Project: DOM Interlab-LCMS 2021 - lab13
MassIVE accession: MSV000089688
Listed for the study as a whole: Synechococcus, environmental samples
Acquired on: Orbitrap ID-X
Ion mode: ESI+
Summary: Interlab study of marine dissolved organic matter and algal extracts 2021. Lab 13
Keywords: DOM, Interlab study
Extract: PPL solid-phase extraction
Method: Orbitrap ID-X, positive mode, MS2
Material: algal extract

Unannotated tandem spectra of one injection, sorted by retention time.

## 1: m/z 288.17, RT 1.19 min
{"masses": [173.54,181.07,191.06,202.07,209.09,219.08,227.12,237.11,247.11,255.14,265.14,283.16,288.44], "heights": [485,776,1366,369,10000,489,3516,2893,1104,850,3962,448,3892]}

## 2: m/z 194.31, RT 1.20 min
{"masses": [55.07,58.12,71.01,71.03,72.01,89.04,89.06,107.07,107.16,108.19,110.07,112.08,113.08,121.21,130.11,130.15,135.18,143.12,149.21,150.20,153.15,165.24,166.29,171.14,173.54,176.28,177.15,179.27,189.11,194.31], "heights": [48,204,613,137,48,467,151,67,106,103,60,1581,63,967,877,65,1035,64,128,176,154,272,101,54,140,142,49,136,52,10000]}

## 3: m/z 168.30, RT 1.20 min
{"masses": [69.14,93.16,95.17,106.17,108.19,110.21,113.09,122.18,126.18,127.10,136.21,150.20,150.24,168.23,168.27,168.31], "heights": [967,180,200,113,114,3557,161,233,333,275,201,107,1587,1343,375,10000]}

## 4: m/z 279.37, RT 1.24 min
{"masses": [57.13,149.17,173.54,201.25,219.27,279.37,279.42], "heights": [206,2202,221,229,4563,10000,537]}

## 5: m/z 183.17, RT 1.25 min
{"masses": [57.00,73.01,91.04,114.08,119.09,132.11,142.10,142.12,155.14,160.13], "heights": [1321,2158,1171,10000,1063,5728,1209,350,770,2045]}

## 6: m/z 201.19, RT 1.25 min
{"masses": [57.00,73.01,114.08,116.09,132.11,134.12,142.10,150.13,156.13,160.13,178.16], "heights": [474,410,1198,4031,10000,412,464,1936,317,3152,776]}

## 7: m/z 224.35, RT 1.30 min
{"masses": [57.00,73.01,91.04,93.16,98.07,114.08,121.19,132.11,142.10,156.13,160.13,165.22,224.35], "heights": [913,513,391,803,997,10000,394,1681,5322,302,2283,536,1586]}

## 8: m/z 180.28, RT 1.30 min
{"masses": [55.00,55.99,56.05,57.00,57.02,57.99,73.01,74.99,91.04,107.18,112.08,114.08,117.09,118.18,120.20,122.18,123.19,130.11,132.10,134.23,135.24,137.22,151.21,155.98,160.02,162.22,162.25,165.24,173.55,180.24,180.28,180.32], "heights": [75,91,64,237,685,71,210,78,135,127,212,1049,405,117,754,1216,103,100,164,958,916,100,364,78,75,105,1411,253,188,201,10000,294]}

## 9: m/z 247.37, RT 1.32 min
{"masses": [55.11,72.15,84.13,118.20,130.18,156.26,184.28,230.33,247.37], "heights": [428,10000,5801,5942,1678,684,2959,1586,1716]}

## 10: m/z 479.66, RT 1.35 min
{"masses": [126.18,138.19,139.20,144.21,168.23,186.26,187.26,204.29,205.29,276.38], "heights": [2273,9487,570,1951,3540,4954,344,10000,771,548]}

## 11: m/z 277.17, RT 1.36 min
{"masses": [90.99,101.41,111.98,138.19,139.20,144.21,159.94,164.05,170.91,173.54,174.04,182.08,187.09,190.69,192.07,196.07,210.10,214.10,215.11,224.09,233.40,242.12,254.13,277.17,277.43], "heights": [311,303,448,732,1141,390,307,4075,303,824,2457,2607,501,352,7183,329,892,524,826,407,389,464,10000,2910,606]}

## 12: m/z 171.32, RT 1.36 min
{"masses": [51.23,51.39,55.11,57.13,58.12,72.00,72.12,83.17,89.16,90.03,97.10,98.19,107.19,108.06,111.20,115.09,122.90,126.09,127.25,129.08,129.23,131.10,149.12,153.29,171.28,171.32], "heights": [100,114,748,153,123,176,2426,596,1508,221,165,194,107,371,450,199,97,163,138,101,300,783,461,236,233,10000]}

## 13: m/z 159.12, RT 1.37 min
{"masses": [53.95,55.75,55.99,61.03,72.00,72.15,73.01,77.36,90.03,91.04,95.04,95.18,101.34,105.99,108.06,112.01,115.09,115.46,118.08,124.77,125.34,126.09,126.51,130.72,136.08,138.94,142.30,154.11,154.98,159.25,159.26], "heights": [466,657,10000,524,742,811,2593,538,506,2368,767,823,571,698,1196,485,5449,520,1884,508,486,1302,495,506,1617,510,684,1034,622,901,828]}

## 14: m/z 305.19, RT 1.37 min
{"masses": [58.94,60.40,69.15,71.65,104.34,127.83,142.19,146.02,163.03,164.05,173.54,174.04,192.07,209.09,216.52,222.15,227.12,236.10,237.11,241.11,246.71,247.35,254.13,259.14,264.13,264.46,265.14,277.17,282.15,297.54,305.46,305.55], "heights": [481,392,415,438,423,438,456,1553,513,3987,1318,3687,4678,1344,409,495,473,6416,477,988,415,443,10000,1154,1311,928,792,3123,1406,524,556,458]}

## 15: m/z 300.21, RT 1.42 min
{"masses": [61.72,65.80,69.08,70.99,73.10,74.31,75.00,76.37,95.18,111.98,140.01,164.05,173.54,173.55,174.04,182.08,189.78,192.07,193.55,198.09,210.10,212.03,215.11,216.12,227.12,254.13,255.14,255.40,259.05,277.17,300.49], "heights": [483,525,441,530,477,449,490,501,523,498,576,2776,1125,1417,1042,1786,486,6133,533,621,566,461,590,535,1265,10000,2556,546,630,4214,2357]}

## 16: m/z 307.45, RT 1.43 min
{"masses": [92.80,100.07,116.09,120.20,126.18,131.39,134.88,137.20,138.19,144.21,149.15,165.16,168.23,168.24,173.54,176.19,177.19,179.19,186.26,192.20,202.79,222.24,238.25,239.26,256.14,261.29,266.28,267.28,276.38], "heights": [308,345,416,3992,526,309,323,725,4785,692,1926,388,1372,332,1584,10000,698,339,1328,425,305,850,3979,850,343,916,6411,1116,1792]}

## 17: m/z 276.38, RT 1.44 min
{"masses": [84.13,96.14,98.16,109.14,126.18,138.19,144.21,168.23,186.26,192.07,254.13,276.38], "heights": [482,689,749,350,1857,10000,2416,1394,1344,316,312,381]}

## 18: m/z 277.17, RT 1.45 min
{"masses": [84.13,97.12,98.16,99.16,110.14,111.98,126.18,127.18,138.19,139.20,144.21,145.21,146.02,164.05,168.23,169.24,173.54,174.04,182.08,186.26,187.26,192.07,198.09,215.11,224.09,236.10,242.12,254.13,259.14,277.17,277.39,277.43], "heights": [491,353,841,691,344,623,1211,1842,6772,10000,1843,1746,1383,3689,933,2051,748,3406,459,873,1740,4946,315,527,444,3909,359,5991,441,1682,443,762]}

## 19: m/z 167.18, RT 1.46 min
{"masses": [57.09,85.04,104.16,120.20,121.20,167.26], "heights": [431,781,1000,1205,10000,451]}

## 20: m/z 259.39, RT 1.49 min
{"masses": [70.13,84.13,130.18,130.22,173.55,242.34,259.39], "heights": [4585,1665,503,10000,388,2332,804]}

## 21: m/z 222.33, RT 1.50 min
{"masses": [55.00,58.12,71.01,89.04,91.14,112.08,113.08,118.06,118.16,119.17,130.11,135.18,135.25,140.10,141.10,153.15,154.13,158.13,159.13,159.22,162.25,163.20,163.27,173.55,176.26,178.30,181.17,181.30,204.34,222.33,222.37,222.38,222.40], "heights": [697,3435,851,634,2192,10000,1348,370,818,3479,5229,2262,501,2754,598,520,437,5269,822,688,410,1321,487,828,885,3037,490,4670,549,7764,3679,498,509]}

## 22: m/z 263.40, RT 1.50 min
{"masses": [63.53,67.46,69.18,70.32,73.49,90.78,94.87,105.43,133.03,146.85,173.54,177.15,186.30,193.80,200.33,201.34,203.28,204.83,208.22,212.21,230.33,245.37,263.40,263.42], "heights": [383,367,465,396,416,350,332,443,352,457,888,901,458,393,2566,1880,417,467,509,446,673,1266,10000,720]}

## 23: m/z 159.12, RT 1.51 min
{"masses": [52.68,55.90,55.99,57.13,59.65,60.60,61.01,63.00,72.00,73.01,74.07,77.01,91.04,95.04,95.18,96.47,97.33,108.06,115.09,115.91,118.08,126.09,129.08,136.08,136.11,142.26,154.11,157.42,159.15,159.25,159.27], "heights": [480,420,10000,690,387,554,523,452,461,2106,493,692,2340,488,615,454,487,609,6187,428,1046,921,461,1862,433,3479,908,514,784,1182,682]}

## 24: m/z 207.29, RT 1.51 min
{"masses": [55.11,57.13,71.12,85.04,89.15,103.16,120.20,137.18,166.25,207.29,207.32,207.35], "heights": [343,560,601,522,1166,323,10000,2169,1428,1754,3132,622]}

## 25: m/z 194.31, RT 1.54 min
{"masses": [52.06,58.12,71.01,71.03,73.08,89.04,89.06,107.07,107.16,107.18,109.07,112.08,112.10,113.08,130.11,130.15,135.15,135.18,146.87,151.21,152.22,153.15,173.54,176.28,189.11,194.31,194.35], "heights": [37,211,462,121,34,286,81,55,146,1115,39,1011,134,42,689,48,68,1049,37,274,328,65,124,105,54,10000,186]}

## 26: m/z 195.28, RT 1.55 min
{"masses": [72.01,73.01,89.15,91.04,93.16,107.18,108.18,109.07,110.07,110.18,112.08,113.08,114.08,115.09,131.11,132.11,133.22,135.18,136.18,138.20,149.24,151.25,173.54,177.15,177.28,177.29,195.28,195.31,195.34], "heights": [1189,3853,10000,2391,435,425,431,340,1125,1126,443,1736,9233,408,571,2281,2708,309,488,6694,327,425,415,417,351,376,9639,5791,779]}

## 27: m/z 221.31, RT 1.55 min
{"masses": [55.96,59.93,71.01,83.26,86.52,87.95,95.60,96.05,112.08,112.68,119.20,130.11,130.19,132.18,140.10,157.23,158.13,158.22,173.54,175.26,221.31,221.34,221.35,221.36,221.37,221.38], "heights": [324,313,334,328,317,369,382,392,2725,367,414,1345,2839,2227,709,1488,1403,6265,1353,10000,2301,500,1211,707,718,396]}

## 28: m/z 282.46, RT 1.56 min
{"masses": [65.51,74.91,76.74,94.35,95.18,100.14,100.18,109.02,119.20,134.23,154.24,167.23,173.54,191.06,200.40,202.98,209.09,214.10,219.09,232.13,237.11,238.39,241.58,242.12,259.94,260.08,260.15,282.46,282.50,282.56], "heights": [276,271,301,235,421,425,268,234,258,356,530,248,687,590,376,299,1130,586,746,1171,888,521,240,1216,242,239,259,10000,1611,514]}

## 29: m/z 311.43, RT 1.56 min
{"masses": [84.13,119.17,123.17,130.18,135.18,136.21,147.19,161.26,165.22,166.22,173.54,177.23,182.26,202.29,209.32,237.35,248.34,294.39,311.43,311.47], "heights": [3687,1225,2576,1626,2242,8521,1681,3140,9463,546,1052,356,10000,1528,1497,963,1172,1409,2156,2661]}

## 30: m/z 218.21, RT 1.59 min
{"masses": [55.99,97.06,105.09,115.09,129.08,133.11,136.08,159.12,177.15,195.18,218.33,218.37], "heights": [1512,1464,650,5854,398,1009,1124,428,10000,1010,1766,335]}

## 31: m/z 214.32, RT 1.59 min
{"masses": [71.03,74.10,80.13,81.15,88.13,90.99,91.04,93.16,95.18,108.19,109.17,112.15,122.22,123.20,126.18,127.10,132.06,132.11,150.09,150.11,150.13,150.24,154.24,155.14,168.27,173.13,173.15,173.17,191.18,196.21,196.29,214.32,214.47], "heights": [397,956,2810,629,548,860,327,432,1694,414,354,620,5181,575,1282,371,1061,6855,2913,416,4771,1622,842,779,7207,314,748,10000,699,507,822,6577,1176]}

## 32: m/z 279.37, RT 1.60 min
{"masses": [57.13,149.17,172.09,173.54,201.25,216.13,219.27,279.37,279.41], "heights": [141,1979,132,148,1113,179,4031,10000,215]}

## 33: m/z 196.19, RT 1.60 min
{"masses": [73.01,91.04,109.07,114.08,132.11,155.14], "heights": [4607,2969,538,10000,6265,854]}

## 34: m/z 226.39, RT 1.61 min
{"masses": [55.21,59.00,85.04,89.15,91.14,93.16,99.06,100.07,103.07,110.60,114.08,116.12,117.09,118.10,121.10,133.22,140.13,141.14,144.10,144.14,150.24,158.15,162.13,162.17,173.54,181.19,186.17,195.32,199.22,208.34,226.32,226.36,226.37,226.38,226.40,226.42], "heights": [345,508,4705,1930,380,379,1028,2637,1142,380,613,426,3159,10000,512,905,510,950,1675,2793,473,599,4009,3245,467,332,558,3108,447,602,527,452,2264,498,579,487]}

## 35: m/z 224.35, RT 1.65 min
{"masses": [57.00,58.12,73.01,79.13,91.04,93.16,114.08,121.18,132.11,142.10,155.14,156.13,160.13,165.22,178.13,183.17,201.17,224.35], "heights": [781,361,1105,521,655,1521,10000,698,5317,3374,629,553,5894,1005,315,656,335,2783]}

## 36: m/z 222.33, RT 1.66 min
{"masses": [55.00,58.12,71.01,82.96,89.04,91.14,107.16,112.08,113.08,118.16,119.17,130.11,135.18,136.09,140.10,141.10,153.15,154.13,158.13,159.13,159.22,163.20,163.27,173.54,176.26,178.30,181.17,181.30,192.33,204.30,204.34,222.33,222.37,222.41], "heights": [592,4705,787,399,812,2302,486,9883,739,968,4092,5474,2703,579,3760,421,440,392,5142,1110,557,2085,698,1020,903,3787,612,3662,528,792,718,10000,8408,932]}

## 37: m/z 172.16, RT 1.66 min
{"masses": [72.00,72.12,73.01,90.03,91.04,108.06,109.17,109.21,114.08,126.09,131.10,131.18,137.20,149.12,172.27,172.32,172.34], "heights": [2080,329,1091,2448,533,5317,317,362,386,2671,10000,336,380,5791,301,992,610]}

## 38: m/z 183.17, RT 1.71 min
{"masses": [57.00,73.01,91.04,114.08,119.09,132.11,142.10,142.12,155.14,160.13], "heights": [1135,2080,1141,10000,1147,5762,1206,401,748,1964]}

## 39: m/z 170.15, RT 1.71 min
{"masses": [55.99,92.14,97.06,115.09,129.08,129.10,138.12,147.11,170.26,170.29,170.32], "heights": [3474,301,2971,10000,5391,500,481,1624,1790,306,573]}

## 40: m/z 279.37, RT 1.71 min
{"masses": [57.13,149.17,173.54,201.25,219.27,279.37,279.42], "heights": [222,1653,143,173,4395,10000,347]}
